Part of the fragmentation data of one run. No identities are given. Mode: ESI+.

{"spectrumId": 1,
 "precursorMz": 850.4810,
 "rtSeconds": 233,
 "peak_list": [[183.1486,27],[211.1442,45],[212.1457,7],[226.1176,13],[308.1964,8],[318.1799,6],[323.1710,29],[324.1736,6],[325.2224,8],[408.2587,13],[415.2339,42],[416.2381,11],[436.2554,52],[437.2577,16],[533.3074,12],[640.3442,22],[641.3453,8],[646.3910,13],[737.3975,66],[738.3995,26],[739.4018,7],[850.4814,100]]}

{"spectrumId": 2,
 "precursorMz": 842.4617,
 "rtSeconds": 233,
 "peak_list": [[115.0851,6],[136.0745,7],[143.1161,18],[169.1324,25],[171.1119,48],[172.1172,8],[185.1667,7],[197.1299,9],[198.1214,17],[225.1579,14],[226.1169,37],[226.1563,6],[227.1021,11],[270.1806,100],[271.1828,19],[283.1260,8],[340.1862,10],[340.2249,8],[355.2723,7],[383.2662,14],[422.2390,9],[452.2134,10]]}

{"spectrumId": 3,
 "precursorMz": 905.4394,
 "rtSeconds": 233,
 "peak_list": [[120.0804,3],[169.1334,5],[197.1285,6],[217.1325,7],[245.1267,11],[326.1852,6],[342.1798,6],[344.1990,3],[413.2537,3],[441.2481,12],[442.2548,4],[465.2001,5],[562.2510,94],[563.2540,29],[564.2588,6],[685.3708,3],[709.3184,6],[710.3270,3],[772.4027,2],[806.3639,3],[905.4390,100]]}

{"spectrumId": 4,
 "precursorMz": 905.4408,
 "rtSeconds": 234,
 "peak_list": [[120.0816,6],[169.1329,6],[197.1275,8],[217.1324,9],[245.1287,11],[326.1866,8],[342.1794,10],[429.2137,3],[441.2492,13],[442.2523,4],[465.1984,13],[544.2377,3],[562.2504,100],[563.2527,29],[564.2584,4],[685.3699,4],[709.3197,6],[710.3159,3],[772.3965,3],[806.3729,4],[807.3789,3],[905.4397,94]]}

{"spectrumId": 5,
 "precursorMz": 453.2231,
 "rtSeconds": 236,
 "peak_list": [[120.0805,99],[126.0549,28],[134.0439,30],[168.1373,16],[169.1313,60],[197.1255,44],[198.1296,17],[199.1221,18],[211.1418,21],[217.1324,77],[221.0805,27],[245.1295,100],[246.1289,24],[271.1826,20],[294.1830,31],[326.1852,35],[342.1787,56],[344.1981,40],[411.2026,22],[429.2144,19],[441.2477,61],[442.2548,23]]}

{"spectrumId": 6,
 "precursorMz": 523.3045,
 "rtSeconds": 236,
 "peak_list": [[86.0978,24],[110.0715,66],[116.0709,100],[178.1308,39],[183.1479,34],[188.0702,43],[200.1389,25],[205.0969,28],[206.1301,21],[211.1443,23],[215.1389,55],[223.1525,30],[243.1362,45],[244.0894,27],[251.1523,35],[349.1730,20],[357.1747,85],[364.2316,23],[365.1937,50],[385.1743,17],[442.2646,22],[494.2357,26]]}

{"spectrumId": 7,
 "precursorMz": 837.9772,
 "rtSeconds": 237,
 "peak_list": [[169.1334,36],[171.1491,53],[197.1278,23],[198.1243,18],[199.1440,100],[211.1453,21],[226.1181,63],[244.1661,47],[312.2281,32],[340.1859,19],[409.2805,19],[584.3065,46],[584.8115,34],[585.3086,13],[600.2664,16],[682.3677,31],[682.8662,27],[687.3818,16],[687.8811,13],[699.3381,13],[738.9094,16],[739.4109,13]]}

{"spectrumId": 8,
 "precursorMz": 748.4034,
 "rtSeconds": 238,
 "peak_list": [[101.0720,19],[185.0912,23],[187.1049,9],[212.0914,23],[213.0885,18],[226.1179,26],[226.1549,25],[229.1176,30],[230.1141,10],[246.1446,33],[294.1436,9],[323.1339,13],[339.2373,9],[341.1458,100],[342.1475,17],[426.2346,17],[454.2299,54],[455.2345,11],[555.3133,19],[668.3972,21],[683.3468,16],[684.3475,10]]}

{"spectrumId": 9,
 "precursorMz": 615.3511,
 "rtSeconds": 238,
 "peak_list": [[104.0538,9],[169.1338,12],[181.0976,5],[197.1281,12],[201.1049,5],[226.1176,7],[229.0995,9],[242.1883,7],[263.1391,100],[264.1423,16],[265.1444,5],[268.1292,5],[286.1454,7],[310.2115,8],[312.1945,6],[328.1705,19],[329.1728,5],[381.2164,5],[413.2622,8],[441.2520,8],[442.2510,4],[569.3453,4]]}

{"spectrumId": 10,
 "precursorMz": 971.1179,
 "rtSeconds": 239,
 "peak_list": [[120.0819,13],[136.0757,37],[217.1324,100],[218.1361,18],[235.1452,98],[245.1279,83],[263.1386,47],[264.1407,14],[360.1938,14],[507.2537,15],[544.2386,19],[802.0322,64],[802.3680,86],[802.6986,63],[803.0334,30],[803.3730,14],[883.4067,48],[883.7426,72],[884.0724,70],[884.4050,35],[884.7430,21],[971.1110,17]]}

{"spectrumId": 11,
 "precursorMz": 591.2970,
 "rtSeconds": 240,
 "peak_list": [[120.0804,22],[136.0752,43],[183.1482,12],[217.1338,25],[219.1475,8],[227.1025,9],[233.1285,100],[234.1319,15],[239.1019,40],[245.1286,51],[246.1302,9],[261.1234,65],[336.1545,65],[337.1587,11],[344.1961,28],[408.1920,32],[409.1956,8],[473.2390,27],[474.2412,9],[479.2643,17],[480.2687,8],[507.2599,16]]}

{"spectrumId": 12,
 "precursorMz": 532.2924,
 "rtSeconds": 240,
 "peak_list": [[110.0710,27],[141.1019,7],[156.1015,11],[183.1118,8],[184.0969,4],[201.1232,100],[202.1260,9],[223.1550,14],[226.0821,5],[229.1189,9],[229.1544,23],[244.0930,9],[251.1501,14],[347.1827,6],[357.1762,4],[364.2337,4],[365.1927,14],[448.2299,6],[466.2410,8],[476.2246,6],[478.2766,5],[494.2352,17]]}

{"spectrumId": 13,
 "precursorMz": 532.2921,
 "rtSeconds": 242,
 "peak_list": [[110.0711,31],[141.1019,8],[156.1015,12],[183.1120,8],[201.1230,100],[202.1260,11],[223.1553,15],[226.0826,5],[229.1181,12],[229.1548,21],[233.1399,4],[244.0918,13],[251.1503,13],[347.1826,5],[357.1765,4],[365.1940,15],[448.2294,7],[449.2181,4],[466.2385,9],[476.2252,6],[478.2739,6],[494.2369,14]]}

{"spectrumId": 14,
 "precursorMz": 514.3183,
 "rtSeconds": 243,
 "peak_list": [[110.0697,32],[116.0701,38],[178.1344,20],[183.1494,73],[184.1520,9],[206.1278,12],[211.1431,92],[212.1513,11],[223.1560,81],[224.1590,9],[226.1189,39],[227.1035,35],[251.1503,88],[252.1525,11],[308.1984,19],[319.2119,12],[324.2306,12],[393.2845,11],[421.2855,31],[433.2904,12],[461.2850,100],[462.2904,17]]}

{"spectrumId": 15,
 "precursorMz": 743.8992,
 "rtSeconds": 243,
 "peak_list": [[157.0968,17],[181.0989,11],[185.0926,38],[217.1330,19],[226.1197,50],[244.1641,40],[245.1297,12],[250.1179,14],[268.1280,100],[269.1328,10],[286.1393,59],[339.2012,20],[353.2194,16],[371.2319,24],[381.2120,35],[399.2243,14],[507.2232,27],[544.7970,13],[582.3600,30],[583.3619,14],[732.3340,18],[743.9101,10]]}

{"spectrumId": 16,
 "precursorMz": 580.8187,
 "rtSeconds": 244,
 "peak_list": [[110.0717,20],[116.0707,34],[156.1011,5],[183.1117,5],[183.1490,8],[201.1232,100],[202.1249,11],[211.1443,7],[223.1555,11],[229.1185,17],[229.1564,5],[244.0943,10],[251.1502,16],[347.1814,5],[357.1763,5],[358.1612,12],[365.1934,11],[466.2411,9],[472.2025,15],[473.2119,4],[476.2229,6],[494.2332,14]]}

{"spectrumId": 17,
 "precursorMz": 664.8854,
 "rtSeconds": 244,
 "peak_list": [[104.0520,4],[155.1180,20],[169.1334,12],[197.1283,15],[203.1194,20],[211.1430,6],[231.1168,6],[242.1868,6],[245.1251,4],[263.1390,100],[264.1427,12],[268.1288,6],[286.1411,6],[310.2144,7],[328.1692,6],[353.2189,4],[381.2119,5],[399.2289,7],[527.3158,5],[549.8380,6],[550.3361,6],[640.4022,7]]}

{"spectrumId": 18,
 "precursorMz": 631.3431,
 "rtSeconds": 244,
 "peak_list": [[110.0720,76],[116.0691,100],[171.0769,49],[183.1518,21],[189.0882,61],[199.0714,18],[200.1392,15],[201.1221,23],[211.1467,50],[215.1391,17],[217.0808,76],[223.1560,42],[251.1510,47],[330.1652,36],[357.1812,43],[365.1910,50],[459.2074,20],[478.2757,17],[494.2311,27],[579.3251,19],[589.3118,17],[607.3195,36]]}

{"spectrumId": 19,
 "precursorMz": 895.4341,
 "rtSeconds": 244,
 "peak_list": [[136.0753,10],[156.0762,17],[217.1348,31],[218.1350,6],[227.1148,7],[235.1435,22],[245.1279,28],[246.1295,5],[263.1386,14],[342.1806,6],[360.1915,10],[425.2118,11],[479.2636,5],[507.2603,6],[641.8053,100],[642.3072,66],[642.8105,27],[643.3167,7],[763.8652,43],[764.3678,39],[764.8697,13],[895.4322,18]]}

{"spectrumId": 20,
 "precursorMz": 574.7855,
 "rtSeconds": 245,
 "peak_list": [[120.0796,15],[130.0521,22],[147.0748,32],[157.0957,19],[181.0949,17],[183.1503,18],[185.0915,68],[199.1069,14],[211.1432,23],[217.1338,47],[223.1541,14],[227.1018,19],[244.1317,100],[245.1315,53],[268.1284,79],[269.1329,16],[279.1357,19],[286.1382,47],[312.1862,15],[381.2110,22],[461.2720,49],[507.2236,48]]}

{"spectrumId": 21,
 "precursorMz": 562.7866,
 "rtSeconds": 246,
 "peak_list": [[116.0715,8],[120.0807,9],[136.0754,21],[183.1480,12],[217.1322,24],[219.1493,11],[226.1246,9],[229.1185,9],[233.1297,33],[245.1286,42],[261.1247,34],[279.1345,100],[280.1346,24],[301.1880,9],[344.1977,25],[390.1804,9],[408.1907,25],[410.2413,8],[473.2390,20],[479.2631,8],[507.2540,12],[523.3238,7]]}

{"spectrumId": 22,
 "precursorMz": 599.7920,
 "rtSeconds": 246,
 "peak_list": [[136.0755,10],[201.1221,19],[349.6892,14],[350.1916,8],[405.6972,9],[412.7032,8],[421.2159,19],[422.2152,8],[423.1899,8],[470.7510,16],[485.7340,11],[498.7446,10],[528.2641,20],[528.7695,11],[529.2603,8],[542.2770,38],[542.7756,21],[551.2617,21],[551.7645,9],[552.2670,8],[591.2827,9],[599.7908,100]]}

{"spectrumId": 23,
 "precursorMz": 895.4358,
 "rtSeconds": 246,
 "peak_list": [[136.0745,12],[156.0748,17],[217.1351,47],[218.1398,10],[227.1150,12],[235.1429,30],[245.1289,20],[246.1315,10],[263.1412,24],[360.1894,9],[425.2184,15],[507.2607,8],[539.2691,7],[544.2345,10],[641.8092,100],[642.3060,65],[642.8057,25],[763.8657,50],[764.3679,55],[764.8674,26],[858.3913,7],[895.4315,18]]}

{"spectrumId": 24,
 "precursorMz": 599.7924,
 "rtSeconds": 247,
 "peak_list": [[201.1228,26],[349.6885,11],[372.6881,8],[405.6949,11],[414.2000,11],[421.2190,27],[421.7126,11],[442.2048,11],[470.7509,19],[471.2479,16],[477.2307,10],[485.7378,11],[493.7551,14],[498.7432,10],[528.2651,27],[528.7629,17],[542.2774,52],[542.7730,26],[551.2708,27],[590.7830,14],[591.2838,12],[599.7914,100]]}

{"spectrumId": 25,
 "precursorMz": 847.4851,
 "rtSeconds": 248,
 "peak_list": [[115.0872,28],[169.0952,20],[169.1335,33],[183.1482,23],[197.1280,17],[199.1054,17],[199.1798,66],[226.1178,100],[227.1023,45],[227.1759,43],[268.1646,21],[282.1816,40],[340.1856,33],[367.2348,17],[379.1992,24],[388.7379,23],[410.2412,57],[411.2281,30],[578.3218,18],[611.3376,18],[677.3909,28],[776.4618,42]]}

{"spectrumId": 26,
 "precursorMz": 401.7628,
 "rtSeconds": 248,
 "peak_list": [[110.0716,44],[116.0731,5],[138.0664,9],[166.0610,17],[178.1340,30],[183.1475,13],[206.1292,6],[211.1446,8],[223.1550,66],[224.1583,7],[229.1538,13],[233.1386,8],[234.1228,13],[251.1507,100],[252.1519,13],[261.1332,9],[279.1434,7],[309.1365,5],[348.2038,5],[349.6880,5],[364.2325,19],[376.1982,6]]}

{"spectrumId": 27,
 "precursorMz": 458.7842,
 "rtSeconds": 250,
 "peak_list": [[110.0701,33],[138.0659,11],[178.1351,5],[183.1490,7],[200.1400,14],[223.1539,26],[224.1561,5],[229.1544,88],[230.1560,6],[233.1391,25],[251.1505,29],[261.1349,19],[279.1446,19],[320.1792,7],[330.1575,13],[347.1828,60],[348.1841,12],[365.1924,100],[366.1963,23],[374.2175,10],[392.2285,10],[450.2792,7]]}

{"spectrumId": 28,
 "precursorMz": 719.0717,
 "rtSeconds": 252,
 "peak_list": [[115.0864,20],[129.1041,21],[155.1157,45],[169.1319,28],[187.1070,29],[197.1279,52],[198.1262,32],[203.1202,69],[213.0939,21],[217.1344,72],[226.1181,100],[244.1647,84],[245.1272,39],[310.2105,25],[339.2000,55],[392.1917,26],[507.2341,32],[525.3345,28],[544.7863,49],[545.2983,20],[582.3643,92],[583.3677,26]]}

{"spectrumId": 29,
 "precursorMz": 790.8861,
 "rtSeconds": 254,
 "peak_list": [[147.0778,14],[183.1470,20],[199.1089,8],[211.1436,43],[217.1200,100],[218.1210,15],[235.1447,19],[245.1256,20],[260.1597,29],[263.1364,12],[324.2276,27],[342.1796,14],[360.1946,9],[421.2771,17],[470.2973,70],[471.2973,14],[506.3636,11],[528.7481,11],[529.2528,13],[534.3597,9],[544.2355,18],[647.4526,22]]}

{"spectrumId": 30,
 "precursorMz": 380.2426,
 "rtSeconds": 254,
 "peak_list": [[95.0614,9],[162.1022,6],[167.0152,6],[169.0549,8],[173.0259,8],[180.1128,100],[181.1169,15],[188.9207,6],[209.1193,5],[229.1591,11],[249.9690,6],[273.9637,5],[287.9704,7],[290.9994,5],[293.1941,6],[294.1968,5],[303.1834,7],[306.9735,5],[321.1902,16],[324.9303,6],[327.9945,5],[372.1114,6]]}

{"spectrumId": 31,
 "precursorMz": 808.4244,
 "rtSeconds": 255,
 "peak_list": [[157.0965,6],[181.0969,6],[185.0930,16],[217.1337,32],[242.1142,7],[245.1288,44],[250.1185,7],[268.1298,75],[269.1313,9],[286.1398,59],[287.1427,8],[313.1551,20],[353.2200,10],[363.2031,11],[371.2303,20],[381.2142,46],[382.2144,7],[399.2245,26],[400.2287,6],[410.2074,100],[411.2106,28],[808.4250,34]]}

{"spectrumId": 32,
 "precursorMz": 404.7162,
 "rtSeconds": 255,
 "peak_list": [[103.0567,10],[120.0805,100],[121.0860,6],[157.0970,25],[166.0843,9],[167.0830,8],[171.1131,8],[181.0983,17],[185.0923,32],[187.1453,7],[199.1074,14],[217.1313,13],[224.1030,10],[241.1205,4],[242.1192,9],[250.1184,13],[259.1455,6],[268.1292,53],[269.1331,6],[284.1974,5],[286.1404,20],[381.2149,11]]}

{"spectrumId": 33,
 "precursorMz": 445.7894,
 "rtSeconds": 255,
 "peak_list": [[101.0718,5],[116.0707,20],[181.0961,7],[183.1492,69],[184.1525,7],[211.1444,100],[212.1476,12],[226.1189,10],[227.1024,17],[251.2107,10],[279.2114,5],[306.2174,16],[307.2188,6],[308.1984,11],[309.1994,5],[324.2279,31],[325.2276,3],[341.2592,5],[392.2890,5],[393.2869,9],[421.2827,24],[422.2841,5]]}

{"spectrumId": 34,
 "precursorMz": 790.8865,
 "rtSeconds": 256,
 "peak_list": [[136.0752,14],[211.1468,7],[217.1187,100],[218.1233,20],[219.1253,7],[226.1173,10],[235.1457,16],[245.1270,20],[263.1385,8],[297.1042,7],[342.1825,15],[360.1870,8],[372.1864,7],[470.2993,21],[529.2606,13],[544.2390,17],[629.3353,7],[651.3081,8],[657.3218,9],[658.3218,7],[726.3493,9],[788.3669,8]]}

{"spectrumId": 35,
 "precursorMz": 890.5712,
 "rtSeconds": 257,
 "peak_list": [[183.1499,13],[211.1445,33],[226.1176,27],[227.1028,9],[242.1504,7],[245.1125,49],[324.2291,31],[421.2802,14],[452.2858,30],[453.2882,9],[470.2234,26],[506.3706,7],[534.3655,25],[565.3690,9],[567.3501,32],[619.4498,9],[647.4491,21],[648.4514,9],[662.4270,9],[775.5090,35],[776.5087,18],[890.5695,100]]}

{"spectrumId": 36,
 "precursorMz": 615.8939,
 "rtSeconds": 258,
 "peak_list": [[116.0700,77],[169.0976,35],[183.1494,51],[199.1794,42],[200.1003,12],[211.1438,75],[227.1764,26],[229.1550,34],[268.1648,57],[282.1816,48],[297.1571,12],[299.2069,31],[324.2275,11],[339.2017,15],[367.2336,17],[368.2357,14],[382.2436,17],[410.2393,100],[411.2439,20],[508.3530,13],[523.3236,20],[578.3249,36]]}

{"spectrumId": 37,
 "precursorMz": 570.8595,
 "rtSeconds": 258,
 "peak_list": [[110.0735,12],[116.0704,32],[166.0631,22],[183.1498,35],[211.1436,54],[223.1539,18],[226.1197,45],[227.1030,37],[229.1556,10],[234.1242,24],[242.1482,10],[251.1496,100],[252.1515,18],[308.1962,15],[324.2281,21],[336.2158,16],[364.2330,84],[365.2375,16],[376.1973,22],[421.2818,11],[461.2889,14],[546.3745,13]]}

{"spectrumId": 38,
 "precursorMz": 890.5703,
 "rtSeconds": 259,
 "peak_list": [[183.1486,16],[211.1430,34],[226.1183,12],[227.1036,11],[242.1495,9],[245.1140,35],[324.2283,20],[341.2572,8],[421.2790,12],[452.2871,29],[470.2235,8],[534.3654,19],[535.3670,8],[567.3489,35],[568.3504,9],[619.4578,10],[647.4501,19],[648.4525,10],[664.4756,8],[775.5091,40],[776.5125,11],[890.5729,100]]}

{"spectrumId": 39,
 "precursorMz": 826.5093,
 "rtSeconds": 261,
 "peak_list": [[169.1357,12],[198.1260,15],[217.1388,8],[226.1179,100],[227.1145,8],[244.1322,7],[268.1634,7],[282.1838,12],[299.2060,8],[324.1560,12],[341.1827,79],[342.1871,7],[367.2332,9],[367.2644,7],[410.2415,16],[422.2431,7],[523.3324,9],[537.2966,11],[577.3682,7],[636.4028,12],[650.3814,9],[677.4037,12]]}

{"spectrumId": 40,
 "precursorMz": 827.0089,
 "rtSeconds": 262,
 "peak_list": [[169.1332,11],[198.1212,26],[211.1431,27],[226.1192,100],[226.1577,13],[227.1269,16],[227.1735,13],[244.1672,12],[282.1785,17],[324.1517,11],[341.1808,64],[342.1885,11],[367.2343,14],[388.7404,14],[410.2367,35],[422.2396,17],[445.7865,12],[480.3175,18],[578.3375,12],[584.3069,21],[636.4130,30],[776.4627,17]]}

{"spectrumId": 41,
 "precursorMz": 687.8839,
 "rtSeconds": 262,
 "peak_list": [[128.0681,6],[152.1137,6],[184.1523,6],[199.1470,6],[211.1431,16],[217.0925,7],[229.1565,100],[230.1574,12],[251.1481,14],[337.2099,7],[353.2245,6],[365.1960,7],[399.2243,8],[483.7394,6],[492.8637,6],[517.2712,6],[577.9965,8],[608.3351,6],[613.8356,6],[622.0262,11],[659.3394,6],[686.3395,15]]}

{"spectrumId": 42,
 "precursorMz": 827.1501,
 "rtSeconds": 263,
 "peak_list": [[169.1332,28],[198.1232,33],[199.1811,34],[211.1439,23],[226.1189,100],[227.1044,28],[227.1755,35],[244.1665,40],[268.1647,27],[282.1798,36],[340.1877,32],[367.2350,21],[410.2399,63],[578.3276,30],[584.3069,62],[584.8073,46],[585.3085,18],[600.2713,28],[636.4037,25],[677.4013,41],[699.3406,26],[776.4639,46]]}

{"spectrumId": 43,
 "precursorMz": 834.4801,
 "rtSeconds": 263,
 "peak_list": [[183.1499,67],[199.1804,84],[200.1838,32],[211.1431,94],[226.1174,100],[227.1019,43],[227.1748,46],[244.1644,96],[268.1653,26],[282.1802,66],[324.2265,30],[340.1867,35],[343.2343,33],[410.2402,88],[480.3243,27],[584.3025,47],[600.2675,27],[758.7519,69],[759.0827,59],[759.4248,42],[759.7511,26],[776.4634,35]]}

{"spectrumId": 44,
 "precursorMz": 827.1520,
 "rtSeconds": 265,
 "peak_list": [[169.1318,36],[198.1234,37],[199.1812,49],[211.1435,49],[226.1181,82],[227.1014,32],[227.1754,38],[244.1650,62],[268.1659,30],[282.1815,40],[340.1867,35],[388.7339,26],[410.2411,100],[411.2416,27],[584.3071,71],[584.8092,46],[600.2670,41],[636.4012,28],[677.3978,34],[682.3643,26],[699.3337,28],[776.4634,42]]}

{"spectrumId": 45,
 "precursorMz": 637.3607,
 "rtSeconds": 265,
 "peak_list": [[110.0707,14],[183.1506,6],[201.1227,25],[202.1242,5],[223.1588,5],[226.0807,3],[229.1182,9],[229.1546,100],[230.1562,13],[244.0928,5],[251.1508,10],[348.1805,3],[357.1780,3],[358.1568,7],[359.1558,3],[365.1960,3],[472.1995,12],[473.2048,3],[478.2717,3],[494.2339,6],[568.2595,4],[585.2869,10]]}

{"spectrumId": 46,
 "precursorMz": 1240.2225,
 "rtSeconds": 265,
 "peak_list": [[183.1459,14],[211.1404,23],[244.1650,23],[282.1920,18],[299.2257,21],[324.2254,17],[395.2713,30],[410.2386,100],[437.3146,20],[523.3218,22],[608.4061,14],[636.4113,54],[637.4059,23],[804.4951,13],[903.5624,31],[1003.6309,16],[1115.7192,24],[1126.6587,15],[1127.1467,24],[1127.6389,14],[1167.5883,17],[1240.2191,40]]}

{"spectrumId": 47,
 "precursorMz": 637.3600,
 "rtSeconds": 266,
 "peak_list": [[86.0983,3],[110.0715,16],[183.1115,3],[201.1231,33],[202.1292,5],[211.1395,5],[223.1567,5],[229.1172,12],[229.1547,100],[230.1242,4],[230.1565,15],[244.0898,4],[251.1507,8],[358.1609,13],[376.2057,5],[427.1811,4],[472.2052,14],[494.2284,6],[585.2834,9],[586.2960,3],[607.3195,9],[608.3221,4]]}

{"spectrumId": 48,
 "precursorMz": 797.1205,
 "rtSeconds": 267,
 "peak_list": [[101.0693,13],[183.1503,28],[198.1237,26],[211.1474,28],[223.1534,17],[226.1181,99],[227.1240,22],[248.1234,15],[251.1490,20],[328.1504,15],[345.1789,100],[346.1791,21],[436.2553,30],[437.2611,14],[461.2872,29],[598.3136,16],[599.2977,12],[622.0303,14],[671.4293,19],[755.4360,16],[756.4424,13],[780.4192,19]]}

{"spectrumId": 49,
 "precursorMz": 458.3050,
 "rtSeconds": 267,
 "peak_list": [[116.0712,18],[166.0602,29],[178.1384,17],[183.1523,18],[197.0393,11],[211.1457,37],[223.1556,45],[233.1328,12],[234.1217,41],[245.1840,9],[251.1499,100],[252.1533,34],[261.1330,10],[279.1459,43],[336.2397,11],[364.2333,87],[364.3008,10],[365.2395,20],[376.1957,45],[377.1909,11],[378.2063,9],[433.3069,11]]}

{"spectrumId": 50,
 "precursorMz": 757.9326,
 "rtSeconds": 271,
 "peak_list": [[130.0488,48],[147.0774,100],[183.1490,40],[201.1241,45],[211.1441,38],[229.1175,26],[243.1380,14],[251.1480,14],[260.1608,80],[261.1662,16],[324.2266,22],[470.2973,40],[471.2982,19],[472.2037,26],[571.8145,33],[572.3141,15],[585.2805,26],[628.3475,25],[628.8564,24],[722.3400,39],[723.3514,20],[724.3623,13]]}

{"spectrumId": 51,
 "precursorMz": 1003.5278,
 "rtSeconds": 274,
 "peak_list": [[183.1501,6],[211.1429,8],[226.1173,13],[233.1301,25],[239.1034,25],[261.1228,27],[276.1381,10],[296.2378,6],[324.2299,7],[336.1552,100],[337.1558,18],[344.1961,9],[436.2577,15],[473.2320,7],[546.2936,10],[549.3259,9],[675.3422,6],[711.3706,6],[824.4670,21],[825.4713,9],[846.4327,7],[987.5265,9]]}

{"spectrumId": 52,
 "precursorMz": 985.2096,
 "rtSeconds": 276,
 "peak_list": [[169.1326,27],[197.1268,38],[203.1192,85],[217.1373,27],[226.1182,44],[229.1183,23],[231.1160,30],[245.1313,42],[246.1439,53],[310.2080,28],[328.1706,21],[339.2025,26],[507.2218,100],[508.2315,23],[540.3193,21],[625.8500,21],[668.4116,34],[671.8596,21],[690.8923,31],[836.5056,29],[837.5271,24],[956.5278,21]]}

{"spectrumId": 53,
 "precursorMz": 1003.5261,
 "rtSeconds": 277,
 "peak_list": [[183.1463,11],[211.1462,21],[226.1200,21],[233.1295,28],[234.1349,8],[261.1222,13],[336.1562,100],[337.1582,35],[338.1605,14],[436.2647,10],[452.2891,28],[453.2951,13],[473.2319,9],[546.2957,9],[549.3346,9],[550.3539,11],[636.3081,9],[775.4968,30],[776.5162,9],[824.4698,20],[825.4697,13],[987.5251,12]]}

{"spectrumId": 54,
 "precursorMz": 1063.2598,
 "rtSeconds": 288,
 "peak_list": [[149.0724,7],[183.1487,34],[187.1557,10],[211.1431,9],[226.1180,52],[231.0914,7],[248.1218,10],[327.1662,8],[328.1548,14],[345.1728,100],[346.1807,13],[436.2578,31],[437.2379,8],[488.2478,7],[513.8199,7],[555.3163,15],[598.2933,9],[697.3735,9],[780.4321,10],[781.4288,7],[896.8078,8],[1058.5680,8]]}

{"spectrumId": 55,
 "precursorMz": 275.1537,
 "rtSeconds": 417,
 "peak_list": [[117.0665,3],[143.8562,3],[144.0955,3],[149.0292,5],[151.0236,3],[161.0669,3],[166.9752,3],[167.0332,3],[181.0334,3],[190.8736,3],[206.8844,2],[231.0713,3],[233.1942,4],[239.1354,26],[240.1359,5],[257.1408,16],[258.1442,5],[275.1524,100]]}

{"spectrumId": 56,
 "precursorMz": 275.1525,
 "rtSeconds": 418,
 "peak_list": [[81.0333,2],[100.9910,2],[125.0590,2],[151.1338,2],[151.9802,2],[165.0076,2],[167.0473,2],[176.1239,2],[185.0423,2],[193.0678,2],[198.0065,2],[239.1342,13],[240.1315,5],[243.1317,2],[257.1411,15],[259.1840,2],[262.7189,2],[275.1520,100]]}

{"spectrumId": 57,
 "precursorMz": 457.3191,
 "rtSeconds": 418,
 "peak_list": [[140.0704,4],[183.0248,3],[200.1315,3],[222.9438,3],[239.1331,13],[241.1657,3],[247.0111,3],[254.9465,4],[257.1417,24],[258.1444,6],[261.0008,3],[275.1536,100],[276.1595,21],[277.1861,11],[279.1473,3],[293.1638,38],[294.1692,4],[297.0332,3],[311.1780,8],[313.0911,3],[346.0258,3],[355.2163,4]]}

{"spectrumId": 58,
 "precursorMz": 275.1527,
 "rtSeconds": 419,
 "peak_list": [[83.0467,5],[84.9599,6],[133.0792,4],[139.0048,5],[139.0788,3],[147.0328,5],[169.0680,4],[189.0625,4],[196.9516,3],[237.1186,4],[239.1332,15],[240.1342,6],[255.1766,4],[257.1379,20],[259.1253,3],[275.1534,100]]}

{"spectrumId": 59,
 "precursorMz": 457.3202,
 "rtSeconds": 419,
 "peak_list": [[121.0531,4],[158.9836,3],[178.8857,4],[198.9705,4],[204.9292,4],[239.1357,12],[257.1480,21],[258.1498,7],[260.1023,4],[269.0363,4],[275.1526,100],[276.1603,4],[277.1838,4],[293.1660,21],[294.1646,4],[297.0636,4],[333.9710,4],[337.2108,4],[340.9880,4],[365.0814,5],[367.8748,4],[410.2922,5]]}

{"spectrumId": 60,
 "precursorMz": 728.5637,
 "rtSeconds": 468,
 "peak_list": [[109.1046,6],[146.9842,6],[177.1588,6],[184.0743,100],[185.0706,8],[185.0919,5],[263.2314,5],[337.2741,23],[338.2761,15],[340.2969,5],[363.1512,5],[365.3163,6],[386.8295,5],[390.2760,4],[392.2924,10],[402.1704,5],[455.7826,5],[514.8034,5],[587.5328,7],[595.2369,6],[656.9330,6],[709.8510,5]]}

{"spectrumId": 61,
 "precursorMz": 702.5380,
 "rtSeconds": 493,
 "peak_list": [[83.0858,6],[95.0857,4],[111.0769,6],[121.1033,4],[124.9965,6],[184.0733,100],[213.0757,4],[265.2500,4],[272.0423,6],[280.2782,6],[307.2954,4],[337.2747,17],[339.2845,9],[340.2932,10],[364.2562,9],[495.2444,6],[518.8452,4],[519.2579,9],[575.2358,4],[645.0825,6],[700.4756,4]]}

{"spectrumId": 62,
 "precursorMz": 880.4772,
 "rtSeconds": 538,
 "peak_list": [[260.9196,5],[266.1137,6],[282.9861,5],[305.9805,100],[306.9826,13],[323.0237,8],[339.3140,5],[358.1961,5],[459.0490,5],[482.1045,5],[502.1523,6],[502.3270,7],[504.3396,7],[522.2923,6],[572.5302,5],[601.5153,6],[603.5396,15],[605.5497,5],[621.4786,5],[666.4683,5],[778.5440,5],[880.4808,26]]}

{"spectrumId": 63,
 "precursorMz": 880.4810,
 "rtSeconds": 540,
 "peak_list": [[95.0861,6],[104.1089,7],[182.8722,7],[184.0790,7],[246.9047,12],[275.9690,6],[283.0155,7],[289.2597,7],[291.9974,6],[305.9800,100],[306.9752,15],[307.9789,6],[330.0204,6],[493.1349,7],[576.5085,6],[603.5257,15],[624.0449,5],[817.9810,5],[841.6890,6],[878.4987,6],[878.7322,5],[880.4694,36]]}

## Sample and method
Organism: Homo sapiens
Mass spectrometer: maXis
Sample: material: breast milk; clinical group: healthy; extract: methanol-water (4:1); method: positive ESI, C18 RP-UPLC, maXis Impact, 10 uL injection
Tags: breast milk, GNPS, SEED CMI
